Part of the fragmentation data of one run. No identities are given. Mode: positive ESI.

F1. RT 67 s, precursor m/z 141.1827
128.8970	999

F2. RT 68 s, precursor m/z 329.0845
123.0520	58
167.0971	43
169.0368	999
170.0618	56
208.9850	118
218.9618	31
237.1901	20
247.0182	37
251.0267	21
274.9503	25
281.0138	21
283.9670	22
292.9843	47
309.0319	24
311.0299	107
312.0559	34

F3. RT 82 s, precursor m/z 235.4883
105.0889	98
135.1648	152
143.0596	56
147.0683	104
149.1810	110
157.1637	99
161.0667	239
163.1442	137
164.9707	86
171.1169	106
175.1956	344
176.0282	114
181.8969	74
187.1087	81
189.1587	259
191.0944	73
193.0381	71
197.9593	46
198.9204	94
199.1139	110
204.0791	133
206.9561	102
207.2087	81
207.8967	64
211.8998	64
216.1308	98
217.0880	999
219.9805	104

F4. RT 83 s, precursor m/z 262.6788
121.0791	150
135.1468	179
136.0846	263
137.0746	89
143.0712	107
145.0648	112
149.1341	145
159.0756	135
161.0998	235
163.0405	98
171.1302	121
173.0570	77
177.0580	257
185.0902	120
187.0754	143
189.0432	151
193.0390	75
199.1522	375
201.0166	154
206.9656	128
209.1167	92
217.0750	280
227.0714	470
233.0730	170
233.9384	74
235.0626	224
243.0875	145
245.0956	999

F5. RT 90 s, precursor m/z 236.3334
105.0818	54
119.0770	37
123.0817	86
133.1656	64
145.0074	50
147.0481	80
149.1960	82
159.0260	52
161.1211	196
163.2003	65
164.9278	36
171.1405	68
173.9980	59
175.0827	163
176.1309	60
177.0219	40
189.1450	386
189.9985	120
191.0736	136
192.9613	39
199.0234	122
199.1987	116
200.1968	50
207.1182	270
208.0870	83
216.0964	173
217.1004	999
218.0323	132

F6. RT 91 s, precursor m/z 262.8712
135.1410	93
136.1225	175
143.1872	160
145.0999	224
147.0198	113
149.0529	91
157.1231	121
159.0077	238
161.1348	221
163.1225	105
177.0618	196
185.0859	201
187.1352	99
188.9819	333
193.0697	117
199.0811	530
203.1399	129
205.0065	117
207.1657	318
214.9964	146
217.1534	301
219.9861	106
227.0807	625
233.0193	91
235.0853	283
243.0279	484
244.1004	117
245.0973	999

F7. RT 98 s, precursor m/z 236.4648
109.1288	86
111.1185	129
118.0344	222
123.0778	119
128.0735	79
137.1560	93
147.0853	166
149.0556	86
158.9524	85
161.0045	101
163.1489	217
175.1169	351
176.0519	73
177.0546	150
177.9906	53
181.8914	61
189.1197	603
189.9124	75
190.2139	87
191.0619	105
193.0283	135
199.1163	364
206.9508	169
217.1552	999
217.9078	58
218.1047	113
219.0219	111
220.0112	122

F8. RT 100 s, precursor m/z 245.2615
117.1085	69
120.1607	111
121.0811	76
145.0413	70
149.0713	83
151.1394	85
156.9323	85
161.0320	159
170.9972	74
175.0452	292
183.0048	210
185.0969	302
187.1439	152
188.0529	98
189.0566	418
198.0777	97
199.1247	573
201.0759	145
203.0833	73
203.8402	70
209.1039	87
215.1715	124
216.0186	107
217.0570	461
217.2034	134
224.9811	223
227.0403	999
227.2777	86

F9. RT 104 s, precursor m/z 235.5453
104.9963	78
119.1412	85
123.1549	171
125.9891	79
135.1035	237
137.1155	83
147.0872	207
149.1386	176
158.0565	87
159.0750	181
161.1192	421
161.9742	142
163.0836	349
165.1743	83
167.0360	149
173.1085	213
175.0834	651
176.0381	281
177.0544	85
189.1230	703
189.9523	213
191.1560	329
199.1322	240
207.0439	378
215.0529	78
216.1241	170
217.1612	999
219.0802	96

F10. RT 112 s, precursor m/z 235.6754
107.1469	60
117.1322	50
119.1187	101
137.1018	191
143.0462	65
147.0596	178
149.1047	136
159.2073	104
161.0908	472
163.0739	250
165.2054	69
173.1333	121
174.0013	95
175.1031	249
176.0042	157
179.0843	51
184.0005	80
189.1771	666
189.9909	62
191.0809	320
192.1052	98
193.9171	85
199.0869	301
206.1105	176
207.0885	661
216.1318	479
217.1462	999
233.9693	49

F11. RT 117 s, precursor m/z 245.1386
121.1429	203
133.1140	155
143.0952	188
145.1025	149
147.1221	139
157.1353	173
159.0416	131
161.0916	158
171.0075	400
173.1116	323
174.9983	140
177.1105	139
179.1156	118
181.0399	144
185.1308	323
189.0891	325
191.2112	164
199.0145	508
199.1780	147
201.0884	418
203.0331	238
207.0340	320
209.0443	290
215.1212	302
217.1101	623
224.9356	226
226.1721	126
227.0522	999

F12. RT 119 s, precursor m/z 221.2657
100.1092	213
111.0142	265
123.0216	350
133.0842	201
135.1275	302
137.0515	133
146.0529	285
149.8960	192
151.0515	97
160.1150	165
161.0662	524
163.0511	117
164.2086	231
165.0843	351
175.1466	195
178.9384	301
184.9597	117
187.2424	526
187.9593	337
190.8663	355
192.0807	999
193.1776	204
200.9274	423
201.2213	153
201.9746	256
203.0447	302
203.1912	221
209.0244	322

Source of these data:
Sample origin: Fungi
MS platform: amaZon X
Preparation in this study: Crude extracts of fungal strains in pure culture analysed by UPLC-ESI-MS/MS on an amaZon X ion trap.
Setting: root endosphere isolate
Method: UPLC-ESI-MS/MS, amaZon X
Material: crude extract of pure fungal culture
Title: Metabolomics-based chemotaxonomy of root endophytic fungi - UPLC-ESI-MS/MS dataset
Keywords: Endophytes, Fungi
Accession: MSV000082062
